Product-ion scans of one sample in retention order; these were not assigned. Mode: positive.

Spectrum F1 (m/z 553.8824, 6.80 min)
#Mass	I(rel)
553.8827	100.0
552.3611	10.9
551.6266	17.7
551.5366	11.3
550.6247	17.3
516.8476	11.3
487.3210	8.3
429.2805	10.5
427.3123	13.9
411.0496	12.0
388.2489	13.9
373.2508	12.8
369.2757	12.0
275.1237	12.0
174.1582	10.1
173.1518	11.7
159.1353	9.8
158.1217	11.3
147.1218	14.7
139.1109	9.4
95.0873	12.4

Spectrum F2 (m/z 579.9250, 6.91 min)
#Mass	I(rel)
563.3664	23.3
511.2904	17.1
485.3365	19.7
430.2778	22.3
429.2839	58.5
387.2299	29.0
371.2437	17.6
369.2589	43.5
312.2208	31.6
311.2230	41.5
268.3012	37.8
264.2673	38.9
240.2727	29.5
239.1240	19.2
175.1355	61.7
174.1565	29.0
173.1532	100.0
164.9190	42.5
135.1191	19.7
117.0902	47.7
115.1110	49.7
115.0761	18.7

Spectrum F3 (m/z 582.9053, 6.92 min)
#Mass	I(rel)
582.9047	100.0
563.3873	6.2
562.5995	5.1
559.4114	4.2
530.3803	7.4
487.3346	5.3
429.2804	4.7
427.3042	4.0
372.2390	5.3
371.2394	4.7
369.2561	5.3
342.2120	5.3
329.2522	4.8
311.2198	5.3
299.1191	4.3
268.3008	4.8
264.2446	4.3
231.2031	3.9
179.1275	4.0
173.1533	10.3
115.1105	6.1
69.9727	4.0

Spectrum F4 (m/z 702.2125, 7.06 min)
#Mass	I(rel)
429.0864	26.3
373.0811	17.6
372.0909	14.9
371.1001	24.9
361.0233	20.5
360.0293	23.2
359.0313	80.5
357.0670	18.5
356.0735	27.8
355.0682	100.0
341.0160	23.0
303.0280	18.5
300.0667	17.0
299.0591	67.2
297.0819	15.8
285.0048	22.8
281.0485	17.4
226.0490	13.1
225.0423	24.9
224.0644	12.0
223.0633	63.1
167.0563	24.9

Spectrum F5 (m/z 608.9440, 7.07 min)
#Mass	I(rel)
592.6061	41.9
429.2689	27.3
427.2893	26.5
311.3083	35.9
310.3167	26.5
291.2102	31.6
283.2667	29.9
270.2799	26.5
268.2945	49.6
267.2861	33.3
254.2792	28.2
254.2443	29.1
252.2699	30.8
250.2435	53.0
240.2697	82.0
240.2518	29.9
236.2314	27.3
173.1534	47.9
118.0926	26.5
117.0886	100.0
115.1080	47.0
107.0665	28.2

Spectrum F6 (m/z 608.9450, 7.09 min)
#Mass	I(rel)
563.3674	20.6
545.3765	21.0
429.2847	34.8
427.3168	18.5
387.2683	32.6
371.2404	20.2
340.3600	18.5
313.1975	21.9
289.2377	21.9
284.2971	16.3
268.3014	19.7
266.2888	33.5
233.1715	25.8
231.1935	30.9
175.1331	40.3
174.1537	21.5
173.1550	100.0
173.1101	15.0
118.0927	24.5
117.1209	15.0
117.0890	77.2
115.1119	29.2

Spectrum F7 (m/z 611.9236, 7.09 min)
#Mass	I(rel)
611.9259	100.0
610.4012	5.0
610.3501	5.0
610.0568	4.9
561.0721	4.7
505.3504	9.7
429.2884	13.0
390.1900	5.1
388.2747	5.3
387.2862	5.9
372.2500	9.7
371.2319	6.3
371.1727	7.3
282.2702	5.3
264.2651	5.3
238.2533	4.7
232.1922	4.6
174.1649	4.7
173.1542	21.8
149.1287	5.4
135.0982	5.1
95.0718	5.7

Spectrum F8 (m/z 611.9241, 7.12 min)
#Mass	I(rel)
611.9249	100.0
610.3331	3.8
610.1012	3.1
604.4367	3.5
592.5954	4.0
543.3846	4.7
505.3481	4.6
487.3317	4.7
445.3131	3.0
429.2885	3.4
389.2805	3.0
372.2410	3.4
369.2615	2.9
311.2219	4.0
268.2946	3.4
231.1958	7.8
174.1564	5.8
173.1541	18.2
140.0687	2.8
116.1146	3.2
115.1078	5.6
111.1182	3.4

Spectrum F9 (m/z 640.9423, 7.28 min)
#Mass	I(rel)
640.9435	100.0
621.4059	6.5
579.5855	9.7
578.5935	8.7
560.5726	6.9
544.3820	6.9
429.2877	7.4
387.2688	6.3
371.2361	7.3
351.1958	6.3
331.2018	7.4
312.2717	15.6
311.2213	10.0
283.2521	9.4
282.2823	8.5
266.2805	10.3
173.1547	13.5
125.1258	6.5
115.1316	6.6
115.1102	6.9
109.1016	6.3
83.0855	7.9

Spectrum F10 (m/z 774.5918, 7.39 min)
#Mass	I(rel)
774.5974	12.3
713.5859	7.9
706.6367	9.4
704.6666	7.9
657.4140	8.1
546.3914	7.9
430.0876	8.4
359.0287	24.0
356.0686	11.4
355.0704	28.1
299.0604	33.8
285.0114	11.4
263.1257	8.9
223.0588	23.0
195.0070	8.4
184.0728	100.0
174.1282	9.6
165.0959	8.1
164.9907	9.1
158.9619	7.7
158.1144	9.1
86.0965	9.9

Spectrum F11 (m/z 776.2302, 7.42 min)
#Mass	I(rel)
445.1156	14.3
429.0913	15.0
374.0792	12.2
373.0812	16.4
371.1016	34.0
361.0241	17.1
359.0289	47.0
357.0666	32.8
356.0687	29.1
355.0703	100.0
341.0192	18.8
303.0215	13.2
300.0642	25.3
299.0630	66.7
286.0146	13.4
285.0081	33.6
281.0492	23.9
266.9986	25.6
225.0428	28.7
223.0642	49.8
185.0768	13.9
184.0747	61.5

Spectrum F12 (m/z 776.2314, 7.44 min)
#Mass	I(rel)
575.4943	12.7
446.1256	9.3
429.0880	26.7
373.0863	16.4
371.0947	24.0
361.0243	11.9
359.0288	40.4
357.0725	17.2
356.0674	30.1
355.0709	100.0
342.0209	10.3
341.0176	9.6
303.0196	18.8
301.0570	14.0
300.0606	16.5
299.0611	56.3
285.0084	18.9
281.0501	19.9
225.0430	17.2
223.0639	35.9
184.0717	51.0
167.0558	19.1

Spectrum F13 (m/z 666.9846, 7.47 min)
#Mass	I(rel)
664.5635	100.0
651.6298	25.4
650.6381	30.5
621.4140	45.7
563.3701	62.5
505.3384	34.0
448.2979	24.4
447.2857	33.5
429.2735	26.4
389.2441	36.0
371.2493	33.5
313.2030	31.5
300.2949	41.1
282.2779	35.5
264.2739	28.9
233.1724	44.7
175.1324	50.2
174.1626	31.5
173.1503	59.4
157.1243	31.0
117.0932	63.4
115.1083	34.5

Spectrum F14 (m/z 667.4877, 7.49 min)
#Mass	I(rel)
665.5727	57.7
664.5608	86.0
650.6376	29.2
601.5696	28.4
600.5743	34.5
563.3759	26.2
561.3694	26.2
506.3285	27.1
447.2913	28.4
429.2809	25.8
371.2417	36.3
291.2188	31.0
284.2908	23.6
283.2722	26.2
264.2686	29.2
250.2552	32.7
234.1748	23.1
233.1718	31.9
175.1299	37.1
173.1526	100.0
117.0904	60.3
115.1127	60.3

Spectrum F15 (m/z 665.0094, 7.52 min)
#Mass	I(rel)
621.4238	45.5
601.5764	21.7
600.5636	22.7
525.3423	17.1
505.3307	17.7
487.3212	16.3
467.3050	19.5
447.2908	19.8
429.2861	17.4
389.2519	24.3
371.2414	21.7
370.2615	17.7
332.2106	15.5
313.1907	16.8
311.2186	18.4
291.2175	23.8
264.2700	20.1
231.1943	27.8
175.1302	37.7
173.1522	100.0
117.0897	48.9
115.1125	40.4

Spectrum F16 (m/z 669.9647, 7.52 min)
#Mass	I(rel)
669.9675	100.0
668.1161	5.5
667.7814	8.4
667.6290	3.3
667.5209	3.6
667.4474	9.0
621.4116	3.2
561.4054	3.9
503.3522	3.4
485.3283	2.9
445.3076	3.6
429.2839	6.9
427.3008	4.3
371.2366	3.0
369.2596	4.5
311.2149	3.2
307.2544	3.2
289.2336	4.2
270.2789	5.3
231.1961	7.8
173.1522	10.1
115.1118	7.8

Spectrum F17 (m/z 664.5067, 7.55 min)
#Mass	I(rel)
621.4248	34.9
563.3746	17.3
505.3337	33.6
487.3204	16.3
485.3474	18.6
447.2886	21.8
429.2795	27.0
427.2964	21.5
409.2607	20.5
389.2500	20.5
369.2627	17.6
289.2358	27.8
264.2689	22.3
233.1742	55.1
231.1934	33.9
175.1331	53.0
174.1541	27.0
173.1523	100.0
118.0936	18.1
117.0900	59.3
115.1106	51.2
115.0760	16.5

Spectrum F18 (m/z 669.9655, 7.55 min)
#Mass	I(rel)
669.9669	100.0
668.4609	5.5
668.1187	6.3
667.7855	7.2
667.4412	12.0
650.6409	5.4
621.4241	4.3
545.3458	4.2
543.3821	3.9
505.3224	3.2
487.3161	3.4
430.2847	3.3
429.2783	3.0
372.2444	3.9
371.2368	4.6
369.2584	5.2
264.2663	4.0
255.1525	3.2
231.1965	7.4
173.1521	10.2
115.1104	3.1
115.0772	3.8

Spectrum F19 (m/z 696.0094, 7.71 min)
#Mass	I(rel)
564.3740	18.8
564.3036	20.2
563.3596	19.7
436.4085	16.8
429.2809	20.2
427.3127	18.3
378.2035	17.3
363.1666	16.8
311.2783	19.2
300.2888	25.5
292.2952	21.6
264.2669	26.0
255.1566	20.2
231.1906	17.8
216.1410	17.3
214.1519	19.7
175.1313	26.0
174.1571	21.6
173.1531	100.0
135.0889	20.2
117.0903	36.5
115.1108	18.3

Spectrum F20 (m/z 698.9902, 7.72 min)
#Mass	I(rel)
698.9871	100.0
697.4749	11.3
485.3156	5.5
445.3186	8.0
429.2868	9.4
381.9031	6.6
371.2424	6.6
369.2598	5.9
363.1788	8.3
317.1945	5.7
296.2889	5.8
296.1998	5.3
233.1762	8.1
232.2009	6.9
231.1985	14.2
214.1548	10.1
185.1364	5.4
173.1517	16.0
149.0338	5.4
119.0882	6.5
115.1107	13.5
110.1107	5.5

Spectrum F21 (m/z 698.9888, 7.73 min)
#Mass	I(rel)
698.9883	100.0
679.4518	5.8
669.4825	4.2
602.4634	4.1
564.3958	5.2
561.3926	6.5
487.3189	5.2
447.2960	4.2
433.2939	5.5
429.2790	5.5
427.2962	5.0
371.2408	6.7
369.2563	7.3
364.1750	4.1
363.1750	8.5
282.2827	4.0
232.1985	5.8
231.1961	9.5
173.1523	23.8
157.1234	6.4
120.0920	4.2
117.0864	5.8

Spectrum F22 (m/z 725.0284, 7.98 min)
#Mass	I(rel)
621.4277	30.4
607.3860	42.2
568.6921	25.9
544.3910	25.2
519.3320	23.0
505.3369	26.7
503.3200	29.6
485.3363	31.9
349.2655	23.7
283.1721	23.7
231.1945	60.0
227.1331	23.7
210.1262	31.9
185.0741	30.4
184.0746	29.6
177.1184	30.4
174.1613	25.2
173.1541	100.0
151.0462	31.9
115.1121	23.7
115.0740	47.4
102.0898	23.0

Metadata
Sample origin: Mus musculus
Acquired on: impact
Sample: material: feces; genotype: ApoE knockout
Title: ApoE-Knockout Mice Hypoxia Antibiotics
Repository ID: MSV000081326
